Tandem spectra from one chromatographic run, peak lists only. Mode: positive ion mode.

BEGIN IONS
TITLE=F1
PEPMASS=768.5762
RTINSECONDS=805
124.9958 84
146.9796 233
165.0147 80
184.0728 999
195.0004 550
351.8425 97
563.5329 124
605.5460 127
625.5274 80
627.5270 237
628.5234 98
629.5430 76
631.5627 100
707.5062 128
709.5172 340
710.5210 183
766.5610 89
768.5834 250
END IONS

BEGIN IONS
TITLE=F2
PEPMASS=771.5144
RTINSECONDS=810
61.0118 59
117.9858 60
125.0001 125
150.1364 66
184.0733 999
185.0755 100
195.0021 597
211.2031 57
577.5205 132
578.5083 60
631.5656 205
632.5425 76
633.5813 86
634.5731 70
709.5108 104
768.5926 110
769.5821 62
771.5135 164
END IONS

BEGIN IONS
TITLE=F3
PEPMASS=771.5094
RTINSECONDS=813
133.0995 51
164.0071 98
184.0725 999
195.0013 622
196.0050 82
341.3096 77
342.3064 69
577.5097 69
600.4984 57
627.5290 118
628.5253 70
631.4732 53
631.5610 77
632.5751 113
633.5684 67
634.5799 57
709.5077 123
771.5084 164
END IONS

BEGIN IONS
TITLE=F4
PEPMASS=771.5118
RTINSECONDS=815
95.0830 85
150.1435 70
176.9925 120
184.0724 999
194.9715 62
195.0019 573
195.9996 65
328.9982 60
341.3202 63
577.5144 90
599.5059 70
627.5327 82
630.5515 76
631.5594 83
633.5741 68
709.5189 70
768.5924 81
771.5164 173
END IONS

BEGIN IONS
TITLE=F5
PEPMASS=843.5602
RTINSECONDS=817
119.0843 70
120.9595 74
124.9994 78
184.0724 999
217.1593 70
361.2600 79
371.2926 76
462.3348 70
463.2339 74
474.1216 70
578.4475 85
655.5558 239
656.5457 113
656.5848 143
657.5824 81
840.6465 91
841.6715 76
843.5511 348
END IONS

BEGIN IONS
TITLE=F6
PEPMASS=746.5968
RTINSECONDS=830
98.9868 70
123.1186 75
141.8362 65
153.1263 97
165.1657 62
176.9875 61
184.0733 999
185.0722 129
577.5176 218
602.5213 86
603.5118 72
603.5540 75
605.5453 287
606.5873 72
621.4911 86
744.1694 70
744.5670 66
746.6017 180
END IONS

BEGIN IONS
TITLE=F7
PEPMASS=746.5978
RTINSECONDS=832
68.0637 50
109.0953 57
129.0788 52
130.9169 52
184.0737 999
185.0706 160
190.8118 53
265.2523 83
373.7668 51
442.7259 53
577.5137 81
603.5391 133
605.5534 241
607.5546 67
647.5136 51
669.6331 51
703.4850 52
712.2537 51
END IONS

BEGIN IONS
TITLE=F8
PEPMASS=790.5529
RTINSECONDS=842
97.1043 59
104.1062 58
111.1084 57
124.9965 92
126.0017 66
143.0118 57
184.0736 999
198.9708 79
445.8969 76
473.6537 66
547.0450 59
562.6793 58
603.5361 89
604.5331 184
605.5507 137
606.5520 82
776.5402 60
788.6113 193
END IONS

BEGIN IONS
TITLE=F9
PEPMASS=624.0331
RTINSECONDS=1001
331.9553 21
351.9569 22
393.9681 39
413.9769 23
415.9726 25
455.9861 31
475.9932 39
477.9903 47
540.0071 145
558.0170 38
622.0290 999
624.0303 33
END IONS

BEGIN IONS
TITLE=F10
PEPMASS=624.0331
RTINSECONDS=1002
393.9713 42
415.9748 21
455.9841 37
475.9953 34
477.9874 68
540.0054 134
558.0159 49
622.0289 999
624.0331 30
END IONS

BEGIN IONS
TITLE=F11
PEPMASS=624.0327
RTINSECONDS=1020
393.9721 32
413.9780 22
415.9707 29
455.9878 31
475.9933 35
477.9906 58
540.0035 131
541.0081 26
558.0140 42
622.0289 999
624.0320 37
END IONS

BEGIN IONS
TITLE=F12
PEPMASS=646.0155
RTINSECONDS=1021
257.2184 155
323.2226 157
403.8165 157
406.8898 170
417.9518 160
430.2803 160
445.5394 183
475.8433 144
497.7846 142
500.7863 147
501.8737 160
502.2036 188
510.9429 144
511.9241 165
553.2344 165
572.0223 162
606.1949 206
644.0117 999
END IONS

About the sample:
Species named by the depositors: Mus musculus
Acquired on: maXis
Preparation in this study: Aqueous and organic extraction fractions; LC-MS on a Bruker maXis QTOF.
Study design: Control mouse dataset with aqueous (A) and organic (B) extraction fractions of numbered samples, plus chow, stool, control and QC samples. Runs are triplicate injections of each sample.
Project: Mouse dataset
Keywords: Mouse
